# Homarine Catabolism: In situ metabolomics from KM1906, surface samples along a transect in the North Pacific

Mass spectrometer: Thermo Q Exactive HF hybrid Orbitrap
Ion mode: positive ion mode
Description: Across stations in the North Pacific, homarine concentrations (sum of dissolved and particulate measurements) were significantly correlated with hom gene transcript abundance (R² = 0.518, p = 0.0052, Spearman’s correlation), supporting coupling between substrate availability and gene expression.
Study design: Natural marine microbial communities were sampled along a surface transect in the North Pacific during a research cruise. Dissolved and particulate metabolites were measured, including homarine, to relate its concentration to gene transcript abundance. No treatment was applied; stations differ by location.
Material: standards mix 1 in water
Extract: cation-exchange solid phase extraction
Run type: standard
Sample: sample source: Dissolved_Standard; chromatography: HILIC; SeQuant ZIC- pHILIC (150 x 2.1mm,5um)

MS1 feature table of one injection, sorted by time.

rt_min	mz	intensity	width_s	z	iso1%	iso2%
15.18	60.058	1.2e5	11	-	-	-
15.18	102.056	3.0e4	19	-	-	-
15.20	122.027	8.8e4	20	-	-	-
15.20	227.264	2.9e4	7	-	-	-
15.20	119.086	2.8e4	11	-	-	-
15.20	211.133	2.5e4	19	-	-	-
15.22	229.144	2.5e4	28	-	-	-
15.23	439.354	2.4e4	6	-	-	-
15.23	218.973	2.4e4	9	-	-	-
15.25	164.092	2.9e4	21	-	-	-
15.25	384.914	2.6e4	11	-	-	-
15.26	144.066	2.9e4	44	-	-	-
15.26	89.060	2.4e4	25	-	-	-
15.28	299.295	2.5e4	13	-	-	-
15.31	246.108	6.0e4	30	-	-	-
15.31	174.113	5.3e4	33	-	-	-
15.31	250.051	3.0e4	12	-	-	-
15.31	355.369	2.6e4	7	-	-	-
15.32	149.014	2.4e4	20	-	-	-
15.34	170.118	2.8e4	78	-	-	-
15.34	325.310	2.7e4	14	-	-	-
15.36	201.149	2.5e4	5	-	-	-
15.37	142.939	3.2e4	11	-	-	-
15.37	229.180	2.7e4	45	-	-	-
15.37	184.995	2.4e4	10	-	-	-
15.39	186.186	2.7e4	39	-	-	-
15.39	244.093	2.6e4	10	-	-	-
15.39	136.112	2.5e4	21	-	-	-
15.40	208.128	2.6e4	18	-	-	-
15.40	151.148	2.4e4	19	-	-	-
15.42	245.115	1.2e5	38	-	-	-
15.43	108.045	3.2e4	27	-	-	-
15.43	119.086	2.6e4	55	-	-	-
15.43	245.194	2.4e4	14	-	-	-
15.45	69.046	5.9e4	11	-	-	-
15.45	85.052	5.7e4	12	-	-	-
15.45	120.056	4.7e4	14	-	-	-
15.45	395.920	3.6e4	27	-	-	-
15.45	179.064	3.2e4	27	-	-	-
15.45	84.056	3.0e4	25	-	-	-
15.45	234.186	2.8e4	48	-	-	-
15.45	239.201	2.7e4	28	-	-	-
15.46	96.056	4.4e4	10	-	-	-
15.46	213.160	2.8e4	31	-	-	-
15.46	170.154	2.5e4	17	-	-	-
15.48	117.103	3.0e4	6	-	-	-
15.48	180.102	2.8e4	17	-	-	-
15.48	197.100	2.4e4	11	-	-	-
15.49	60.058	9.2e4	15	-	-	-
15.49	142.086	2.5e4	22	-	-	-
15.49	250.051	2.4e4	7	-	-	-
15.51	243.104	7.0e4	30	-	-	-
15.51	255.969	3.2e4	62	-	-	-
15.51	111.045	3.0e4	16	-	-	-
15.51	93.045	2.8e4	17	-	-	-
15.51	168.029	2.5e4	72	-	-	-
15.52	200.201	2.7e4	11	-	-	-
15.52	225.222	2.4e4	29	-	-	-
15.52	284.295	2.4e4	19	-	-	-
15.54	269.035	4.0e4	274	-	-	-
15.54	340.932	3.8e4	51	-	-	-
15.54	102.055	2.9e4	20	-	-	-
15.54	112.087	2.5e4	12	-	-	-
15.54	221.017	2.5e4	38	-	-	-
15.55	113.060	2.7e4	75	-	-	-
15.55	211.133	2.5e4	5	-	-	-
15.55	158.081	2.5e4	59	-	-	-
15.55	314.147	2.5e4	33	-	-	-
15.55	150.092	2.4e4	18	-	-	-
15.57	136.076	2.6e4	17	-	-	-
15.57	229.032	2.5e4	15	-	-	-
15.62	156.102	2.8e4	26	-	-	-
15.63	249.961	2.4e4	29	-	-	-
15.66	392.961	2.9e4	65	-	-	-
15.66	216.196	2.8e4	33	-	-	-
15.66	325.311	2.6e4	14	-	-	-
15.68	192.961	2.9e4	35	-	-	-
15.68	375.938	2.8e4	52	-	-	-
15.68	368.098	2.5e4	38	-	-	-
15.68	99.045	2.4e4	5	-	-	-
15.69	183.175	2.6e4	29	-	-	-
15.69	227.265	2.4e4	33	-	-	-
15.71	83.086	2.6e4	29	-	-	-
15.74	312.041	2.9e4	42	-	-	-
15.75	98.962	2.7e4	11	-	-	-
15.75	122.060	2.5e4	21	-	-	-
15.77	60.058	8.9e4	7	-	-	-
15.79	184.995	2.4e4	17	-	-	-
15.82	200.201	2.7e4	11	-	-	-
15.83	244.093	2.7e4	30	-	-	-
15.85	60.058	8.9e4	4	-	-	-
15.85	192.961	2.5e4	29	-	-	-
15.86	84.064	3.6e4	177	-	-	-
15.86	230.248	2.6e4	15	-	-	-
15.86	101.108	2.5e4	11	-	-	-
15.88	198.149	2.8e4	18	-	-	-
15.88	113.096	2.4e4	5	-	-	-
15.89	164.067	3.1e4	121	-	-	-
15.89	165.164	2.4e4	19	-	-	-
15.91	60.058	8.6e4	8	-	-	-
15.91	164.092	2.4e4	8	-	-	-
15.94	163.148	2.6e4	55	-	-	-
15.94	211.133	2.6e4	25	-	-	-
15.95	134.967	3.1e4	19	-	-	-
15.95	325.311	2.5e4	22	-	-	-
15.97	239.201	3.4e4	18	-	-	-
15.97	191.164	2.8e4	49	-	-	-
15.97	120.056	2.4e4	5	-	-	-
15.99	156.102	2.7e4	22	-	-	-
15.99	225.221	2.6e4	13	-	-	-
15.99	144.928	2.5e4	11	-	-	-
15.99	144.066	2.5e4	31	-	-	-
16.00	187.097	2.4e4	8	-	-	-
16.02	140.991	2.6e4	34	-	-	-
16.02	116.082	2.6e4	71	-	-	-
16.05	116.090	2.7e4	15	-	-	-
16.05	178.123	2.6e4	25	-	-	-
16.06	117.066	3.2e4	41	-	-	-
16.06	401.888	2.4e4	14	-	-	-
16.06	245.194	2.4e4	24	-	-	-
16.08	185.090	5.7e4	31	-	-	-
16.08	504.885	2.5e4	12	-	-	-
16.11	145.097	1.0e5	42	-	-	-
16.11	180.102	2.7e4	12	-	-	-
16.12	280.163	3.3e4	88	-	-	-
16.12	108.081	2.5e4	19	-	-	-
16.12	224.100	2.4e4	17	-	-	-
16.14	146.081	6.0e4	49	-	-	-
16.14	284.295	2.4e4	30	-	-	-
16.15	165.091	3.0e4	86	-	-	-
16.19	207.098	3.6e4	33	-	-	-
16.19	160.097	2.4e4	5	-	-	-
16.20	60.058	1.0e5	10	-	-	-
16.20	164.111	4.6e4	38	-	-	-
16.20	108.045	2.8e4	32	-	-	-
16.22	96.056	5.6e4	13	-	-	-
16.22	85.052	5.2e4	10	-	-	-
16.22	120.056	4.1e4	21	-	-	-
16.22	111.067	2.7e4	32	-	-	-
16.22	97.051	2.6e4	11	-	-	-
16.22	98.962	2.5e4	65	-	-	-
16.22	84.081	2.5e4	10	-	-	-
16.22	150.128	2.4e4	8	-	-	-
16.23	90.092	5.8e4	416	-	-	-
16.23	103.087	3.4e4	56	-	-	-
16.23	211.011	3.0e4	34	-	-	-
16.23	84.056	3.0e4	32	-	-	-
16.23	223.170	2.9e4	22	-	-	-
16.23	186.186	2.8e4	38	-	-	-
16.25	111.117	2.9e4	36	-	-	-
16.25	174.124	2.7e4	41	-	-	-
16.25	102.014	2.7e4	24	-	-	-
16.25	536.166	2.7e4	23	-	-	-
16.25	272.143	2.5e4	27	-	-	-
16.25	187.133	2.5e4	16	-	-	-
16.26	241.180	3.1e4	69	-	-	-
16.26	197.117	2.8e4	29	-	-	-
16.26	384.914	2.6e4	20	-	-	-
16.26	138.055	2.6e4	68	-	-	-
16.29	109.065	3.7e4	323	-	-	-
16.29	136.076	2.7e4	43	-	-	-
16.29	102.055	2.5e4	32	-	-	-
16.29	227.268	2.4e4	36	-	-	-
16.31	182.980	3.0e4	157	-	-	-
16.31	112.076	2.4e4	23	-	-	-
16.32	167.987	5.3e4	164	-	-	-
16.32	205.086	3.9e4	159	-	-	-
16.32	239.201	3.1e4	64	-	-	-
16.34	368.098	3.6e4	14	-	-	-
16.34	230.140	3.0e4	45	-	-	-
16.34	211.133	2.7e4	16	-	-	-
16.34	244.093	2.5e4	17	-	-	-
16.34	401.888	2.5e4	17	-	-	-
16.35	60.058	9.6e4	13	-	-	-
16.37	83.086	3.0e4	14	-	-	-
16.37	230.248	2.8e4	35	-	-	-
16.38	138.092	2.5e4	29	-	-	-
16.38	138.066	2.5e4	27	-	-	-
16.40	234.186	3.0e4	141	-	-	-
16.40	284.295	2.8e4	8	-	-	-
16.42	152.071	2.4e4	10	-	-	-
16.43	183.993	2.7e4	69	-	-	-
16.43	213.160	2.5e4	44	-	-	-
16.43	251.201	2.4e4	56	-	-	-
16.45	98.061	2.8e4	43	-	-	-
16.45	131.118	2.8e4	65	-	-	-
16.46	397.916	4.1e4	92	-	-	-
16.46	144.081	2.8e4	23	-	-	-
16.46	170.118	2.6e4	52	-	-	-
16.46	208.118	2.4e4	66	-	-	-
16.48	200.201	2.9e4	30	-	-	-
16.48	83.086	2.5e4	22	-	-	-
16.49	143.981	3.0e4	78	-	-	-
16.49	211.011	2.4e4	13	-	-	-
16.51	221.017	2.9e4	33	-	-	-
16.51	187.133	2.7e4	24	-	-	-
16.51	249.185	2.5e4	6	-	-	-
16.52	119.086	2.5e4	13	-	-	-
16.55	123.965	1.1e5	78	-	-	-
16.55	126.970	3.4e4	44	-	-	-
16.55	149.133	3.1e4	30	-	-	-
16.55	399.891	2.9e4	60	-	-	-
16.55	156.102	2.7e4	54	-	-	-
16.55	180.102	2.7e4	44	-	-	-
16.55	267.232	2.5e4	47	-	-	-
16.55	340.349	2.5e4	19	-	-	-
16.55	314.147	2.4e4	28	-	-	-
16.57	195.175	2.7e4	86	-	-	-
16.57	136.112	2.5e4	68	-	-	-
16.58	390.965	3.5e4	81	-	-	-
16.58	255.970	2.8e4	17	-	-	-
16.58	209.911	2.6e4	39	-	-	-
16.58	208.128	2.6e4	10	-	-	-
16.58	111.045	2.5e4	7	-	-	-
16.58	192.961	2.4e4	31	-	-	-
16.60	284.099	2.7e4	8	-	-	-
16.61	240.143	3.1e4	102	-	-	-
16.61	99.067	2.7e4	22	-	-	-
16.63	229.144	2.7e4	11	-	-	-
16.63	178.123	2.7e4	34	-	-	-
16.65	147.077	3.0e4	81	-	-	-
16.65	351.938	2.7e4	29	-	-	-
16.65	121.029	2.6e4	6	-	-	-
16.65	98.061	2.4e4	33	-	-	-
16.66	142.948	2.6e4	29	-	-	-
16.68	117.960	7.6e4	262	-	-	-
16.68	137.046	4.2e4	190	-	-	-
16.69	474.894	5.3e4	136	-	-	-
16.69	191.968	2.6e4	39	-	-	-
16.69	125.091	2.5e4	18	-	-	-
16.69	223.170	2.4e4	16	-	-	-
16.71	159.066	3.1e4	123	-	-	-
16.72	60.058	8.5e4	7	-	-	-
16.72	213.160	2.4e4	17	-	-	-
16.72	204.123	2.4e4	18	-	-	-
16.74	199.010	2.7e4	26	-	-	-
16.74	131.118	2.5e4	60	-	-	-
16.75	318.939	3.5e4	115	-	-	-
16.77	60.058	1.0e5	6	-	-	-
16.77	189.135	3.2e4	60	-	-	-
16.78	365.106	2.9e4	33	-	-	-
16.78	384.914	2.7e4	15	-	-	-
16.78	284.197	2.5e4	22	-	-	-
16.78	250.051	2.4e4	15	-	-	-
16.80	112.076	3.2e4	62	-	-	-
16.80	183.175	2.7e4	16	-	-	-
16.81	93.041	2.7e4	64	-	-	-
16.83	224.100	2.6e4	14	-	-	-
16.83	163.148	2.5e4	23	-	-	-
16.89	60.058	8.8e4	6	-	-	-
16.89	183.175	2.6e4	6	-	-	-
16.91	85.077	2.9e4	36	-	-	-
16.91	185.997	2.4e4	42	-	-	-
16.91	147.081	2.4e4	17	-	-	-
16.92	382.877	3.4e4	138	-	-	-
16.92	241.031	2.4e4	14	-	-	-
16.94	113.060	2.9e4	43	-	-	-
16.95	125.973	4.1e4	172	-	-	-
16.95	113.097	2.7e4	19	-	-	-
16.97	96.056	5.9e4	17	-	-	-
16.97	187.097	2.7e4	12	-	-	-
16.98	85.052	8.1e4	11	-	-	-
16.98	135.085	7.5e4	16	-	-	-
16.98	120.056	5.6e4	6	-	-	-
16.98	111.067	2.5e4	18	-	-	-
16.98	165.164	2.5e4	35	-	-	-
17.00	60.058	8.9e4	4	-	-	-
17.00	188.032	2.9e4	19	-	-	-
17.00	73.077	2.4e4	31	-	-	-
17.01	139.050	3.1e4	41	-	-	-
17.01	83.086	2.7e4	16	-	-	-
17.01	108.045	2.6e4	47	-	-	-
17.03	84.056	3.9e4	28	-	-	-
17.03	72.045	2.9e4	82	-	-	-
17.03	299.295	2.6e4	31	-	-	-
17.03	165.091	2.5e4	17	-	-	-
17.05	196.013	4.6e4	124	-	-	-
17.06	269.163	8.8e4	20	-	-	-
17.06	313.984	3.5e4	170	-	-	-
17.06	208.021	3.2e4	148	-	-	-
17.06	73.066	3.0e4	80	-	-	-
17.06	392.961	2.9e4	72	-	-	-
17.06	166.087	2.8e4	31	-	-	-
17.06	272.143	2.6e4	46	-	-	-
17.08	375.938	3.3e4	77	-	-	-
17.08	229.180	3.1e4	18	-	-	-
17.08	142.948	2.8e4	36	-	-	-
17.08	197.100	2.5e4	10	-	-	-
17.08	191.968	2.5e4	18	-	-	-
17.08	84.081	2.4e4	12	-	-	-
17.09	213.160	2.6e4	7	-	-	-
17.11	184.995	2.8e4	41	-	-	-
17.11	250.051	2.7e4	27	-	-	-
17.11	96.081	2.5e4	23	-	-	-
17.12	195.175	3.4e4	65	-	-	-
17.12	186.186	3.0e4	52	-	-	-
17.12	136.112	2.9e4	26	-	-	-
17.12	172.153	2.6e4	29	-	-	-
17.14	60.058	9.3e4	10	-	-	-
17.15	411.990	2.6e4	7	-	-	-
17.17	384.914	3.4e4	24	-	-	-
17.17	192.961	3.1e4	39	-	-	-
17.17	335.976	2.9e4	29	-	-	-
17.17	114.067	2.4e4	22	-	-	-
17.18	144.928	2.9e4	46	-	-	-
17.18	99.067	2.8e4	32	-	-	-
17.18	536.166	2.4e4	29	-	-	-
17.18	178.058	2.4e4	19	-	-	-
17.18	129.066	2.4e4	7	-	-	-
17.20	230.140	2.9e4	8	-	-	-
17.20	244.093	2.8e4	91	-	-	-
17.21	345.887	6.5e4	51	-	-	-
17.21	188.032	3.0e4	17	-	-	-
17.21	159.066	2.7e4	41	-	-	-
17.23	188.958	6.7e4	57	-	-	-
17.23	194.005	3.7e4	160	-	-	-
17.23	255.970	3.1e4	49	-	-	-
17.23	311.945	2.9e4	15	-	-	-
17.23	504.884	2.8e4	72	-	-	-
17.23	208.118	2.6e4	7	-	-	-
17.23	138.092	2.6e4	11	-	-	-
17.23	98.061	2.5e4	5	-	-	-
17.23	227.270	2.4e4	32	-	-	-
17.24	183.018	4.4e4	77	-	-	-
17.24	278.903	2.9e4	137	-	-	-
17.24	211.011	2.8e4	41	-	-	-
17.24	199.010	2.7e4	28	-	-	-
17.24	229.144	2.7e4	6	-	-	-
17.24	164.067	2.6e4	6	-	-	-
17.26	166.966	9.8e4	284	-	-	-
17.26	232.912	3.7e4	125	-	-	-
17.26	149.014	2.7e4	43	-	-	-
17.26	365.106	2.4e4	10	-	-	-
17.28	216.980	8.5e4	198	-	-	-
17.28	144.102	3.2e4	61	-	-	-
17.28	280.163	2.7e4	5	-	-	-
17.28	140.991	2.6e4	37	-	-	-
17.28	253.180	2.5e4	5	-	-	-
17.29	335.976	2.9e4	19	-	-	-
17.29	249.185	2.4e4	8	-	-	-
17.31	170.979	4.5e4	66	-	-	-
17.31	351.938	2.8e4	30	-	-	-
17.31	201.149	2.8e4	17	-	-	-
17.31	98.962	2.7e4	52	-	-	-
17.35	165.991	1.2e5	203	-	-	-
17.35	249.961	3.0e4	69	-	-	-
17.35	209.911	2.9e4	43	-	-	-
17.35	113.096	2.4e4	36	-	-	-
17.37	340.932	3.9e4	46	-	-	-
17.37	169.986	2.8e4	12	-	-	-
17.38	60.058	9.2e4	10	-	-	-
17.40	184.002	6.4e4	94	-	-	-
17.41	240.143	2.7e4	38	-	-	-
17.44	158.986	1.2e5	178	-	-	-
17.44	116.082	2.6e4	62	-	-	-
17.44	318.950	2.4e4	8	-	-	-
17.46	520.356	3.8e4	71	-	-	-
17.47	181.015	8.6e4	171	-	-	-
17.47	170.998	5.2e4	167	-	-	-
17.47	143.981	3.5e4	54	-	-	-
17.47	183.010	3.4e4	51	-	-	-
17.47	196.995	3.1e4	154	-	-	-
17.47	113.060	2.8e4	75	-	-	-
17.47	255.196	2.7e4	13	-	-	-
17.47	269.108	2.6e4	39	-	-	-
17.47	180.102	2.6e4	44	-	-	-
17.49	421.823	6.6e4	14	-	-	-
17.49	181.997	5.9e4	172	-	-	-
17.49	163.148	2.9e4	49	-	-	-
17.49	423.818	2.8e4	15	-	-	-
17.51	421.897	3.2e4	16	-	-	-
17.51	213.160	2.7e4	29	-	-	-
17.51	200.201	2.7e4	8	-	-	-
17.51	191.164	2.7e4	25	-	-	-
17.51	426.852	2.6e4	10	-	-	-
17.51	144.066	2.6e4	78	-	-	-
17.52	198.149	3.7e4	172	-	-	-
17.52	185.997	2.9e4	22	-	-	-
17.52	225.221	2.6e4	54	-	-	-
17.52	170.118	2.4e4	24	-	-	-
17.54	259.937	7.6e4	14	-	-	-
17.54	309.923	7.0e4	12	-	-	-
17.54	267.269	6.0e4	398	-	-	-
17.54	524.770	5.9e4	12	-	-	-
17.54	287.941	4.3e4	17	-	-	-
17.54	280.163	3.0e4	130	-	-	-
17.54	400.862	2.9e4	11	-	-	-
17.54	96.081	2.9e4	15	-	-	-
17.54	470.816	2.7e4	8	-	-	-
17.54	187.097	2.7e4	17	-	-	-
17.54	133.061	2.5e4	9	-	-	-
17.55	519.815	1.0e5	11	-	-	-
17.55	335.910	7.7e4	15	-	-	-
17.55	116.972	6.0e4	75	-	-	-
17.55	303.915	3.7e4	17	-	-	-
17.55	241.180	3.2e4	162	-	-	-
17.55	292.015	3.1e4	36	-	-	-
17.55	278.862	2.7e4	13	-	-	-
17.55	199.054	2.7e4	45	-	-	-
17.55	279.232	2.7e4	31	-	-	-
